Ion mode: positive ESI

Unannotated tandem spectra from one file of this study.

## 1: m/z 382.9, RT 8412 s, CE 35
mz | rel. int. (%)
382.9 | 100
356.8 | 49
365.0 | 43
338.9 | 41
364.0 | 38
341.1 | 33
358.9 | 28
354.5 | 28
357.8 | 25
339.9 | 22
374.2 | 21
347.9 | 19
341.9 | 19
292.2 | 17
338.1 | 17
320.4 | 15
294.2 | 15
368.4 | 15
264.0 | 15
319.1 | 15
308.9 | 15
327.8 | 15
359.8 | 14
373.2 | 14
310.1 | 14
322.3 | 13
326.1 | 13
325.1 | 13
314.8 | 12
312.8 | 12
324.3 | 11
371.0 | 11
323.0 | 10
305.0 | 10
311.9 | 10
291.3 | 9

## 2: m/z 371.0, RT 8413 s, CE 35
mz | rel. int. (%)
370.8 | 100
347.7 | 37
353.1 | 30
352.1 | 26
344.8 | 24
326.4 | 22
355.0 | 22
329.9 | 19
328.9 | 19
327.0 | 18
296.8 | 16
327.7 | 16
347.1 | 16
365.7 | 14
303.3 | 13
311.1 | 13
298.9 | 11
306.9 | 11
295.2 | 11
301.0 | 10
282.1 | 10
330.9 | 10
343.8 | 9
316.0 | 9
331.8 | 9
338.2 | 9
361.5 | 9
282.9 | 9
358.8 | 9
310.3 | 9
360.7 | 9
299.9 | 8
335.9 | 8
315.0 | 7
314.0 | 7
345.9 | 7

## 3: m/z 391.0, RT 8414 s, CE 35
mz | rel. int. (%)
390.9 | 100
373.0 | 47
347.0 | 43
348.0 | 38
367.7 | 38
365.9 | 34
364.7 | 30
318.0 | 25
349.8 | 25
385.5 | 23
346.3 | 22
372.0 | 22
362.6 | 21
330.1 | 18
350.7 | 17
349.0 | 17
378.6 | 16
334.6 | 16
301.0 | 15
331.2 | 15
332.0 | 14
318.9 | 13
363.6 | 13
332.9 | 13
340.3 | 12
262.0 | 12
367.0 | 12
326.7 | 12
320.9 | 11
333.7 | 10
274.0 | 10
373.9 | 10
277.6 | 10
317.0 | 8
336.5 | 8
377.5 | 8

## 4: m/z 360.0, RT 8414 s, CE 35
mz | rel. int. (%)
359.7 | 100
315.9 | 90
336.8 | 75
342.1 | 42
333.8 | 39
316.8 | 37
318.9 | 37
315.1 | 33
300.1 | 31
303.7 | 31
350.7 | 30
244.5 | 29
289.0 | 26
332.9 | 26
288.0 | 25
356.9 | 23
354.6 | 21
334.7 | 21
349.8 | 20
341.4 | 20
271.0 | 20
283.4 | 18
335.6 | 17
274.9 | 17
287.0 | 17
284.9 | 17
346.9 | 16
331.4 | 16
304.8 | 16
351.5 | 15
326.2 | 15
285.9 | 15
356.1 | 13
272.0 | 13
332.0 | 12
189.3 | 12

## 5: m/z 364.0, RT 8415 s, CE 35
mz | rel. int. (%)
319.7 | 100
318.9 | 81
363.8 | 53
320.7 | 37
345.9 | 29
246.7 | 29
340.9 | 27
335.9 | 25
305.5 | 25
307.8 | 24
353.7 | 23
322.9 | 22
361.1 | 21
337.8 | 21
338.9 | 18
291.9 | 17
337.0 | 17
345.2 | 16
354.7 | 16
278.6 | 16
321.8 | 16
290.0 | 14
309.5 | 14
339.9 | 14
357.7 | 14
288.1 | 14
306.9 | 12
352.7 | 11
351.4 | 10
358.6 | 10
356.0 | 9
190.9 | 9
273.8 | 9
316.2 | 9
296.1 | 8
294.1 | 8

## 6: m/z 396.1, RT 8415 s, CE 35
mz | rel. int. (%)
395.9 | 100
321.8 | 83
354.2 | 81
352.0 | 58
278.0 | 55
339.9 | 47
378.0 | 37
352.9 | 33
339.1 | 31
369.8 | 27
371.0 | 23
354.9 | 21
390.6 | 20
372.9 | 20
306.0 | 18
377.4 | 16
378.7 | 16
386.6 | 14
335.0 | 13
307.9 | 13
372.2 | 13
384.4 | 12
367.4 | 11
382.2 | 11
369.0 | 11
330.0 | 11
355.8 | 10
323.8 | 10
323.0 | 10
383.3 | 9
304.1 | 9
393.0 | 9
342.6 | 9
336.0 | 9
319.2 | 9
315.4 | 9

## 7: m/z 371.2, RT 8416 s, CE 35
mz | rel. int. (%)
355.1 | 100
347.7 | 32
353.0 | 31
326.9 | 29
327.9 | 15
301.0 | 12
329.0 | 12
354.2 | 10
329.9 | 10
344.0 | 10
359.0 | 8
344.9 | 8
346.0 | 7
311.5 | 7
362.2 | 7
342.7 | 6
300.0 | 5
296.8 | 5
363.9 | 5
332.8 | 5
309.0 | 4
299.0 | 4
310.1 | 4
369.1 | 4
366.7 | 4
317.3 | 4
365.7 | 4
302.8 | 4
332.0 | 4
243.0 | 3
318.8 | 3
348.9 | 3
313.2 | 3
257.0 | 3
255.0 | 3
363.1 | 3

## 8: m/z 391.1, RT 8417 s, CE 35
mz | rel. int. (%)
346.9 | 100
391.0 | 100
372.9 | 61
347.9 | 50
367.7 | 45
349.9 | 38
349.2 | 35
364.7 | 31
331.0 | 27
365.7 | 27
373.5 | 25
333.2 | 24
320.1 | 24
382.1 | 24
383.0 | 23
362.7 | 21
345.8 | 20
381.2 | 19
332.0 | 18
318.0 | 18
324.0 | 17
317.0 | 17
384.9 | 15
321.9 | 14
366.8 | 14
305.9 | 14
318.9 | 14
335.1 | 13
329.8 | 13
335.8 | 13
342.7 | 12
300.7 | 12
378.9 | 11
303.0 | 11
328.6 | 11
389.3 | 10

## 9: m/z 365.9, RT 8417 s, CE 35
mz | rel. int. (%)
365.9 | 100
322.0 | 95
339.8 | 61
347.9 | 53
340.8 | 47
347.1 | 39
342.8 | 30
324.9 | 28
322.8 | 28
293.9 | 27
338.9 | 25
363.2 | 23
323.9 | 22
295.7 | 20
303.9 | 19
309.1 | 19
341.8 | 18
356.7 | 18
354.6 | 16
275.9 | 16
345.2 | 15
245.3 | 15
293.3 | 15
291.2 | 15
362.4 | 14
248.0 | 14
308.1 | 14
320.7 | 13
294.9 | 13
193.0 | 13
326.1 | 12
250.8 | 12
361.1 | 12
337.9 | 12
307.2 | 12
246.9 | 11

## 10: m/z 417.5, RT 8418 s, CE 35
mz | rel. int. (%)
417.9 | 100
373.8 | 65
399.9 | 64
393.7 | 48
399.1 | 48
376.8 | 40
375.9 | 40
372.9 | 39
345.0 | 33
408.2 | 31
374.8 | 30
389.7 | 27
346.0 | 26
346.9 | 26
358.1 | 26
390.7 | 23
357.2 | 23
342.6 | 23
394.6 | 22
362.9 | 22
330.0 | 21
289.1 | 20
350.4 | 20
372.2 | 20
360.3 | 20
388.7 | 20
393.0 | 19
343.8 | 19
403.8 | 17
359.0 | 17
391.6 | 16
405.3 | 15
304.8 | 15
353.2 | 14
305.5 | 14
351.3 | 13

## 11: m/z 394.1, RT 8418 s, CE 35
mz | rel. int. (%)
375.9 | 100
349.9 | 100
350.8 | 98
367.9 | 72
370.5 | 71
320.1 | 68
352.9 | 59
365.7 | 52
366.8 | 49
275.9 | 43
349.1 | 38
333.6 | 38
337.8 | 36
331.9 | 35
337.1 | 34
321.1 | 33
385.2 | 32
303.8 | 28
368.8 | 28
351.9 | 27
384.4 | 26
319.5 | 26
322.0 | 24
281.3 | 24
327.0 | 24
324.2 | 23
338.9 | 19
377.0 | 19
330.0 | 19
274.2 | 18
251.1 | 17
381.5 | 17
288.0 | 17
357.9 | 17
386.3 | 17
356.1 | 16

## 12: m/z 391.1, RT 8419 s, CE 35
mz | rel. int. (%)
390.8 | 100
372.9 | 58
346.9 | 47
367.7 | 41
364.8 | 33
350.0 | 31
317.8 | 29
330.7 | 26
346.2 | 23
319.6 | 22
348.0 | 21
365.8 | 19
362.8 | 18
333.1 | 17
381.6 | 17
318.9 | 15
386.1 | 14
301.0 | 13
315.1 | 13
320.9 | 13
316.8 | 11
380.7 | 10
389.0 | 10
383.7 | 10
349.1 | 10
333.8 | 9
311.1 | 9
367.0 | 9
323.0 | 9
363.5 | 9
385.2 | 9
329.0 | 8
324.3 | 7
322.0 | 7
357.1 | 7
261.0 | 7

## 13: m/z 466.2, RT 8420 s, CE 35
mz | rel. int. (%)
447.8 | 100
421.9 | 62
456.9 | 41
448.9 | 41
391.8 | 35
439.5 | 34
422.8 | 33
442.6 | 31
424.7 | 29
440.6 | 26
407.0 | 25
421.1 | 24
399.0 | 21
393.0 | 18
405.0 | 17
409.1 | 16
466.6 | 15
377.8 | 15
408.0 | 15
376.0 | 14
393.8 | 14
437.7 | 14
423.7 | 14
394.9 | 12
377.0 | 12
404.2 | 11
451.2 | 11
381.0 | 11
350.0 | 11
336.1 | 10
455.2 | 10
410.3 | 10
387.7 | 10
318.6 | 10
403.4 | 10
406.1 | 10

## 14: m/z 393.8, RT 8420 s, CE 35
mz | rel. int. (%)
375.1 | 100
349.9 | 91
393.8 | 81
337.0 | 78
352.1 | 57
348.8 | 56
350.9 | 48
367.8 | 47
369.7 | 46
366.0 | 36
333.0 | 36
384.3 | 36
375.9 | 34
317.0 | 33
281.2 | 32
321.9 | 32
370.8 | 31
320.0 | 29
324.0 | 28
319.1 | 28
275.9 | 26
305.2 | 26
321.2 | 25
367.0 | 24
329.5 | 21
388.6 | 20
334.7 | 20
149.0 | 19
364.2 | 18
327.0 | 18
385.5 | 18
303.9 | 18
275.0 | 17
323.0 | 17
339.8 | 16
378.3 | 16

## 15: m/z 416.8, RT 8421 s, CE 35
mz | rel. int. (%)
416.9 | 100
372.9 | 85
399.0 | 82
393.8 | 59
393.0 | 56
376.1 | 54
345.1 | 49
346.0 | 46
328.0 | 39
398.2 | 34
389.0 | 30
357.1 | 29
358.8 | 29
357.9 | 27
326.9 | 24
390.8 | 23
342.9 | 23
360.0 | 22
407.2 | 22
340.1 | 21
372.2 | 20
342.0 | 19
374.0 | 19
329.0 | 18
371.3 | 18
407.9 | 17
343.8 | 17
272.9 | 17
375.1 | 17
351.7 | 17
290.0 | 16
331.9 | 15
356.1 | 15
271.1 | 15
405.8 | 14
405.1 | 14

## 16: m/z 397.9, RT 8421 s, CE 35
mz | rel. int. (%)
397.8 | 100
356.1 | 84
380.0 | 58
373.9 | 55
379.2 | 49
353.8 | 43
310.0 | 42
323.0 | 34
340.2 | 31
326.1 | 30
353.1 | 30
355.1 | 30
374.8 | 29
372.1 | 26
338.0 | 25
383.1 | 23
371.3 | 23
341.2 | 21
327.4 | 19
322.0 | 19
337.1 | 18
339.3 | 17
357.0 | 17
335.1 | 16
382.3 | 15
328.6 | 15
347.6 | 13
278.9 | 13
333.6 | 13
362.7 | 13
324.0 | 13
369.6 | 13
336.1 | 13
223.1 | 12
389.8 | 12
391.9 | 11

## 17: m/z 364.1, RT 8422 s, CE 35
mz | rel. int. (%)
319.9 | 100
363.9 | 49
318.8 | 37
345.8 | 28
320.9 | 23
322.8 | 21
337.7 | 18
335.7 | 17
306.1 | 17
291.8 | 16
340.9 | 16
290.7 | 16
338.9 | 14
307.5 | 14
321.7 | 13
289.6 | 13
336.9 | 11
359.8 | 9
354.7 | 9
303.0 | 8
275.9 | 8
350.3 | 8
292.9 | 8
358.6 | 7
360.6 | 7
274.0 | 7
304.9 | 7
304.1 | 6
356.6 | 6
246.9 | 6
277.0 | 6
308.9 | 6
357.6 | 5
275.0 | 5
306.9 | 5
353.4 | 5

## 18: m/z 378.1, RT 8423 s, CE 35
mz | rel. int. (%)
333.9 | 100
377.8 | 89
321.9 | 83
333.1 | 73
351.8 | 52
336.9 | 48
354.7 | 46
360.0 | 42
334.8 | 39
349.9 | 33
266.1 | 29
335.7 | 29
305.9 | 27
378.5 | 23
248.0 | 22
359.3 | 21
372.8 | 21
368.6 | 21
314.1 | 19
308.8 | 18
352.7 | 18
351.0 | 17
289.3 | 16
304.1 | 16
319.9 | 15
338.0 | 14
317.9 | 14
290.0 | 14
321.0 | 13
323.8 | 13
319.0 | 13
367.7 | 12
307.7 | 10
290.9 | 10
373.6 | 10
302.2 | 10

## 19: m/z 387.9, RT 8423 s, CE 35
mz | rel. int. (%)
387.7 | 100
370.0 | 54
364.1 | 41
344.8 | 33
364.9 | 33
361.8 | 33
347.0 | 30
343.9 | 27
316.0 | 25
345.9 | 24
271.2 | 21
314.1 | 19
329.0 | 19
258.9 | 18
343.1 | 17
314.9 | 17
327.0 | 17
312.2 | 16
362.8 | 15
299.4 | 15
379.7 | 14
383.0 | 13
378.0 | 13
369.1 | 13
311.2 | 12
376.0 | 11
330.2 | 11
361.0 | 11
386.0 | 11
328.0 | 10
241.1 | 10
331.2 | 10
359.9 | 10
317.1 | 10
300.5 | 9
378.7 | 9

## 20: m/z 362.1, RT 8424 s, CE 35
mz | rel. int. (%)
317.9 | 100
361.9 | 69
344.0 | 63
318.8 | 62
335.8 | 52
316.6 | 41
356.7 | 40
338.5 | 33
289.9 | 28
351.6 | 24
320.9 | 23
333.8 | 22
336.7 | 22
319.8 | 20
334.8 | 19
352.9 | 19
288.9 | 19
287.8 | 17
302.1 | 15
290.8 | 15
291.8 | 14
306.1 | 14
349.9 | 12
272.0 | 12
303.8 | 11
304.9 | 10
309.0 | 10
245.8 | 10
293.0 | 10
303.0 | 9
322.8 | 9
285.7 | 9
346.1 | 9
244.9 | 9
343.2 | 8
299.8 | 8

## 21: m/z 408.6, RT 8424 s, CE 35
mz | rel. int. (%)
318.8 | 100
317.9 | 99
389.9 | 53
335.7 | 47
363.9 | 38
366.8 | 33
364.8 | 32
408.9 | 31
379.9 | 30
336.8 | 29
384.8 | 24
398.9 | 21
385.8 | 19
382.9 | 16
335.0 | 15
333.9 | 15
365.8 | 15
293.8 | 14
380.9 | 13
381.9 | 12
346.9 | 12
349.7 | 11
390.8 | 11
401.0 | 11
354.9 | 10
384.0 | 10
338.9 | 10
347.9 | 10
331.9 | 10
344.0 | 9
395.5 | 9
402.6 | 9
405.9 | 9
401.8 | 9
262.2 | 8
393.2 | 8

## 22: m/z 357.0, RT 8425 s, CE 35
mz | rel. int. (%)
287.0 | 100
356.8 | 98
312.8 | 42
285.9 | 41
285.0 | 33
339.0 | 26
314.0 | 25
315.1 | 24
333.7 | 23
330.7 | 22
316.0 | 22
347.6 | 21
346.7 | 19
297.2 | 18
344.7 | 17
353.4 | 16
269.1 | 15
282.7 | 13
268.0 | 13
330.0 | 12
270.9 | 12
267.0 | 11
332.8 | 10
341.1 | 10
338.2 | 9
299.0 | 9
349.6 | 9
264.8 | 8
351.2 | 8
311.7 | 8
317.7 | 8
340.0 | 8
351.9 | 8
298.2 | 7
337.3 | 7
331.8 | 7

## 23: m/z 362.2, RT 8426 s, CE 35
mz | rel. int. (%)
361.8 | 100
317.9 | 75
338.8 | 47
318.9 | 46
343.9 | 35
336.0 | 24
321.0 | 23
352.9 | 22
316.7 | 20
287.9 | 19
335.1 | 18
320.0 | 18
289.8 | 17
333.8 | 17
336.8 | 16
303.1 | 15
290.9 | 14
305.0 | 13
357.0 | 12
292.9 | 12
305.9 | 12
272.0 | 11
301.8 | 10
359.6 | 10
307.0 | 10
288.8 | 9
270.1 | 9
246.0 | 9
304.0 | 9
323.3 | 8
345.2 | 8
307.8 | 8
294.7 | 8
353.6 | 8
356.1 | 8
357.9 | 8

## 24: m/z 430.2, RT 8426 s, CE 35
mz | rel. int. (%)
359.7 | 100
342.1 | 73
358.8 | 62
386.7 | 54
404.7 | 45
320.8 | 37
403.6 | 36
411.9 | 35
407.0 | 33
406.4 | 30
401.8 | 27
319.0 | 27
412.9 | 24
358.1 | 24
390.0 | 23
340.3 | 23
388.3 | 21
428.6 | 19
369.6 | 19
387.7 | 18
386.1 | 17
355.0 | 17
357.0 | 16
402.7 | 16
389.0 | 15
341.1 | 15
407.7 | 15
310.3 | 13
208.7 | 13
385.4 | 13
300.1 | 12
372.9 | 12
421.1 | 12
356.0 | 12
378.7 | 10
370.5 | 10

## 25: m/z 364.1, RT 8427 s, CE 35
mz | rel. int. (%)
319.8 | 100
363.7 | 71
319.0 | 52
345.9 | 46
320.9 | 30
337.7 | 28
323.0 | 22
355.7 | 20
291.8 | 20
305.9 | 20
338.7 | 18
340.9 | 17
276.0 | 17
336.7 | 16
354.5 | 14
353.3 | 14
289.9 | 14
335.9 | 13
307.0 | 12
352.0 | 12
278.6 | 12
293.7 | 11
321.8 | 11
339.9 | 11
308.0 | 10
273.9 | 9
318.0 | 9
305.0 | 9
288.0 | 9
347.0 | 9
303.1 | 8
274.8 | 8
290.8 | 8
292.8 | 7
356.8 | 7
248.0 | 7

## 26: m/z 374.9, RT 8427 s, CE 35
mz | rel. int. (%)
358.2 | 100
330.9 | 44
374.9 | 38
356.1 | 27
357.0 | 26
331.8 | 25
351.9 | 22
302.0 | 20
301.0 | 19
299.7 | 19
350.9 | 19
349.0 | 18
362.7 | 18
329.9 | 17
316.4 | 15
332.9 | 15
317.7 | 15
245.9 | 15
257.9 | 13
285.9 | 13
302.9 | 11
304.0 | 11
370.8 | 11
347.0 | 10
314.2 | 10
312.8 | 10
365.6 | 9
315.2 | 9
333.9 | 9
363.9 | 9
359.1 | 8
354.0 | 8
341.0 | 8
348.0 | 8
289.0 | 8
318.6 | 8

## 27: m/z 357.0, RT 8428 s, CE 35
mz | rel. int. (%)
356.8 | 100
286.0 | 56
287.0 | 55
268.9 | 35
284.9 | 33
313.0 | 29
338.9 | 23
345.1 | 22
355.4 | 22
333.7 | 20
316.0 | 18
315.1 | 17
313.8 | 16
312.4 | 16
330.8 | 15
338.0 | 15
267.9 | 15
267.0 | 14
347.4 | 13
284.1 | 13
351.6 | 12
329.1 | 11
283.0 | 11
291.0 | 11
332.9 | 11
273.1 | 11
297.3 | 10
270.1 | 10
330.0 | 10
332.0 | 9
340.0 | 8
292.1 | 8
350.0 | 7
343.6 | 7
299.2 | 7
342.6 | 7

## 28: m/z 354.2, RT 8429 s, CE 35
mz | rel. int. (%)
353.9 | 100
335.9 | 87
309.9 | 51
330.8 | 39
312.8 | 36
284.9 | 31
345.0 | 30
310.9 | 26
342.1 | 20
327.8 | 19
312.0 | 18
328.6 | 17
293.7 | 17
279.8 | 17
346.0 | 16
343.9 | 15
326.9 | 14
267.0 | 13
281.7 | 12
325.9 | 11
282.9 | 10
351.9 | 10
313.7 | 10
263.8 | 10
309.1 | 10
349.4 | 10
339.0 | 9
351.0 | 9
330.0 | 8
350.1 | 8
295.1 | 8
307.9 | 8
336.9 | 7
283.8 | 7
297.8 | 7
314.6 | 7

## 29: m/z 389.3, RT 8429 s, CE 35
mz | rel. int. (%)
370.8 | 100
347.8 | 100
344.9 | 88
365.7 | 76
345.9 | 47
363.7 | 46
365.1 | 34
362.1 | 34
344.3 | 30
322.0 | 29
361.0 | 28
332.9 | 27
317.8 | 27
261.0 | 27
315.0 | 25
374.6 | 24
379.8 | 24
330.0 | 22
319.0 | 22
377.9 | 21
378.7 | 20
331.2 | 20
315.9 | 19
271.2 | 19
329.1 | 17
348.8 | 17
346.9 | 17
328.1 | 17
362.8 | 16
316.8 | 16
381.7 | 16
322.9 | 16
298.9 | 15
386.7 | 15
332.0 | 15
313.2 | 14

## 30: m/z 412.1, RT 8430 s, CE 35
mz | rel. int. (%)
367.9 | 100
368.8 | 81
385.8 | 79
411.8 | 70
393.9 | 46
371.0 | 34
367.3 | 32
385.1 | 29
402.7 | 24
386.8 | 22
387.9 | 20
370.1 | 18
337.9 | 18
388.9 | 16
322.7 | 16
353.7 | 14
349.5 | 13
336.0 | 11
339.9 | 11
393.3 | 11
355.7 | 10
406.6 | 10
408.5 | 9
337.0 | 9
327.1 | 8
341.0 | 8
360.3 | 8
332.6 | 8
355.0 | 7
339.0 | 7
353.1 | 7
345.8 | 7
383.7 | 7
403.6 | 7
351.8 | 7
350.6 | 6
